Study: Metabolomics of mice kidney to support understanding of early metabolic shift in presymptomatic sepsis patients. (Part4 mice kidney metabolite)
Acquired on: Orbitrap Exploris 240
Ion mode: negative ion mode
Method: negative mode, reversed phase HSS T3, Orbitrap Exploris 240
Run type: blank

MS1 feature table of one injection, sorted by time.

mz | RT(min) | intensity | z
204.897 | 8.03 | 2.6e4 | -
182.902 | 8.03 | 2.4e4 | -
562.778 | 8.03 | 2.4e4 | -
194.082 | 8.04 | 1.1e5 | -
219.951 | 8.04 | 7.4e4 | -
462.805 | 8.04 | 7.2e4 | -
619.767 | 8.04 | 5.6e4 | -
429.988 | 8.04 | 5.6e4 | -
417.850 | 8.04 | 3.5e4 | -
330.827 | 8.04 | 3.2e4 | -
413.194 | 8.04 | 2.9e4 | -
136.906 | 8.05 | 2.7e4 | -
177.952 | 8.05 | 2.6e4 | -
191.860 | 8.06 | 7.0e4 | -
541.824 | 8.06 | 3.2e4 | -
146.884 | 8.06 | 2.8e4 | -
229.862 | 8.06 | 2.5e4 | -
519.778 | 8.06 | 2.5e4 | -
483.792 | 8.07 | 2.5e4 | -
659.751 | 8.07 | 2.4e4 | -
601.324 | 8.09 | 1.1e5 | -
371.901 | 8.09 | 9.8e4 | -
610.809 | 8.09 | 5.2e4 | -
119.033 | 8.09 | 3.0e4 | -
218.952 | 8.09 | 3.0e4 | -
672.780 | 8.09 | 2.8e4 | -
225.799 | 8.09 | 2.4e4 | -
249.153 | 8.10 | 2.6e4 | -
159.916 | 8.11 | 1.1e5 | -
382.012 | 8.11 | 9.6e4 | -
336.007 | 8.11 | 5.8e4 | -
342.854 | 8.11 | 3.8e4 | -
124.891 | 8.11 | 2.7e4 | -
227.165 | 8.12 | 1.2e5 | -
394.085 | 8.12 | 5.7e4 | -
161.894 | 8.12 | 4.1e4 | -
404.114 | 8.12 | 4.0e4 | -
199.887 | 8.12 | 3.9e4 | -
349.903 | 8.12 | 3.5e4 | -
451.808 | 8.12 | 2.8e4 | -
588.822 | 8.12 | 2.7e4 | -
457.311 | 8.13 | 1.2e5 | -
222.841 | 8.13 | 4.3e4 | -
75.009 | 8.13 | 3.2e4 | -
793.690 | 8.13 | 2.9e4 | -
678.797 | 8.14 | 3.4e4 | -
147.947 | 8.15 | 5.6e4 | -
171.879 | 8.15 | 5.4e4 | -
478.777 | 8.15 | 4.3e4 | -
657.749 | 8.15 | 4.1e4 | -
673.742 | 8.15 | 3.3e4 | -
305.870 | 8.15 | 3.1e4 | -
519.778 | 8.15 | 2.8e4 | -
747.692 | 8.16 | 4.3e4 | -
120.908 | 8.16 | 3.6e4 | -
507.876 | 8.16 | 3.6e4 | -
357.922 | 8.16 | 3.5e4 | -
306.908 | 8.16 | 3.4e4 | -
464.880 | 8.16 | 3.2e4 | -
186.853 | 8.16 | 3.2e4 | -
690.750 | 8.16 | 3.0e4 | -
403.849 | 8.16 | 3.0e4 | -
266.919 | 8.16 | 2.8e4 | -
744.785 | 8.16 | 2.7e4 | -
220.945 | 8.16 | 2.5e4 | -
330.827 | 8.16 | 2.5e4 | -
508.875 | 8.17 | 5.2e4 | -
458.862 | 8.17 | 5.1e4 | -
436.132 | 8.17 | 4.6e4 | -
175.962 | 8.17 | 4.4e4 | -
136.984 | 8.17 | 3.6e4 | -
187.098 | 8.17 | 3.2e4 | -
216.870 | 8.17 | 2.9e4 | -
121.905 | 8.18 | 1.0e5 | -
223.901 | 8.18 | 9.0e4 | -
165.894 | 8.18 | 6.0e4 | -
446.161 | 8.18 | 4.7e4 | -
365.884 | 8.18 | 3.4e4 | -
530.792 | 8.18 | 3.2e4 | -
425.170 | 8.18 | 3.1e4 | -
374.132 | 8.18 | 3.0e4 | -
115.957 | 8.18 | 2.5e4 | -
362.941 | 8.20 | 6.0e4 | -
295.137 | 8.20 | 4.3e4 | -
190.888 | 8.20 | 3.9e4 | -
386.860 | 8.20 | 3.8e4 | -
86.947 | 8.20 | 3.6e4 | -
312.172 | 8.20 | 3.1e4 | -
233.890 | 8.20 | 2.7e4 | -
218.952 | 8.20 | 2.6e4 | -
437.222 | 8.20 | 2.6e4 | -
328.827 | 8.21 | 1.0e5 | -
524.849 | 8.21 | 9.8e4 | -
440.886 | 8.21 | 7.2e4 | -
446.906 | 8.21 | 6.8e4 | -
548.798 | 8.21 | 5.0e4 | -
285.853 | 8.21 | 4.6e4 | -
511.818 | 8.21 | 4.6e4 | -
191.932 | 8.21 | 4.5e4 | -
302.874 | 8.21 | 3.8e4 | -
414.851 | 8.21 | 3.1e4 | -
392.893 | 8.21 | 2.9e4 | -
166.994 | 8.21 | 2.8e4 | -
129.976 | 8.22 | 9.9e4 | -
602.792 | 8.22 | 8.1e4 | -
330.899 | 8.22 | 3.8e4 | -
172.894 | 8.22 | 3.2e4 | -
292.883 | 8.22 | 3.1e4 | -
147.939 | 8.22 | 3.1e4 | -
517.779 | 8.22 | 2.9e4 | -
790.693 | 8.22 | 2.6e4 | -
348.839 | 8.22 | 2.5e4 | -
477.778 | 8.22 | 2.4e4 | -
342.825 | 8.22 | 2.4e4 | -
237.873 | 8.23 | 7.4e4 | -
514.893 | 8.23 | 6.5e4 | -
489.826 | 8.23 | 4.0e4 | -
175.910 | 8.23 | 3.7e4 | -
666.841 | 8.23 | 3.2e4 | -
654.805 | 8.23 | 3.2e4 | -
202.929 | 8.23 | 2.6e4 | -
608.809 | 8.24 | 1.0e5 | -
223.901 | 8.24 | 9.9e4 | -
676.797 | 8.24 | 8.0e4 | -
312.851 | 8.24 | 6.5e4 | -
148.919 | 8.24 | 6.0e4 | -
182.902 | 8.24 | 3.7e4 | -
538.826 | 8.24 | 3.3e4 | -
173.876 | 8.24 | 3.0e4 | -
550.800 | 8.24 | 2.5e4 | -
171.886 | 8.25 | 5.1e4 | -
426.829 | 8.25 | 4.2e4 | -
520.910 | 8.25 | 4.1e4 | -
294.880 | 8.25 | 3.6e4 | -
288.937 | 8.25 | 3.4e4 | -
617.767 | 8.25 | 3.3e4 | -
171.932 | 8.25 | 3.1e4 | -
644.850 | 8.25 | 2.9e4 | -
216.864 | 8.26 | 1.0e5 | -
464.803 | 8.26 | 3.7e4 | -
669.749 | 8.26 | 3.3e4 | -
538.800 | 8.26 | 3.3e4 | -
89.941 | 8.26 | 3.0e4 | -
239.870 | 8.26 | 2.7e4 | -
172.909 | 8.26 | 2.5e4 | -
539.825 | 8.26 | 2.4e4 | -
176.875 | 8.27 | 5.9e4 | -
505.801 | 8.27 | 4.7e4 | -
199.851 | 8.27 | 3.6e4 | -
186.934 | 8.27 | 3.5e4 | -
203.074 | 8.27 | 3.3e4 | -
372.901 | 8.27 | 3.2e4 | -
657.717 | 8.27 | 3.0e4 | -
260.902 | 8.27 | 2.9e4 | -
235.918 | 8.27 | 2.8e4 | -
426.103 | 8.27 | 2.4e4 | -
670.779 | 8.28 | 7.0e4 | -
534.781 | 8.28 | 5.6e4 | -
308.864 | 8.28 | 3.8e4 | -
227.901 | 8.28 | 3.8e4 | -
266.896 | 8.28 | 3.6e4 | -
624.754 | 8.28 | 3.4e4 | -
100.953 | 8.28 | 2.8e4 | -
283.137 | 8.28 | 2.5e4 | -
620.763 | 8.29 | 9.3e4 | -
337.862 | 8.29 | 9.2e4 | -
294.954 | 8.29 | 5.8e4 | -
486.786 | 8.29 | 4.7e4 | -
624.707 | 8.29 | 4.2e4 | -
556.764 | 8.29 | 4.2e4 | -
224.909 | 8.29 | 4.0e4 | -
474.192 | 8.29 | 3.4e4 | -
343.893 | 8.29 | 3.2e4 | -
130.940 | 8.29 | 2.5e4 | -
330.827 | 8.29 | 2.4e4 | -
257.176 | 8.31 | 5.4e4 | -
324.908 | 8.31 | 3.8e4 | -
744.784 | 8.31 | 2.7e4 | -
185.875 | 8.31 | 2.4e4 | -
102.934 | 8.32 | 8.1e4 | -
176.909 | 8.32 | 6.6e4 | -
194.924 | 8.32 | 6.5e4 | -
392.894 | 8.32 | 3.1e4 | -
223.951 | 8.32 | 3.1e4 | -
186.114 | 8.32 | 2.9e4 | -
403.849 | 8.32 | 2.7e4 | -
135.905 | 8.32 | 2.6e4 | -
398.887 | 8.33 | 3.7e4 | -
126.905 | 8.33 | 2.6e4 | -
488.779 | 8.33 | 2.6e4 | -
188.888 | 8.33 | 2.5e4 | -
163.929 | 8.34 | 1.2e5 | -
754.739 | 8.34 | 4.2e4 | -
155.897 | 8.34 | 3.8e4 | -
117.000 | 8.34 | 3.3e4 | -
778.710 | 8.34 | 3.2e4 | -
271.929 | 8.35 | 8.1e4 | -
686.751 | 8.35 | 7.8e4 | -
604.792 | 8.35 | 4.2e4 | -
294.869 | 8.35 | 4.1e4 | -
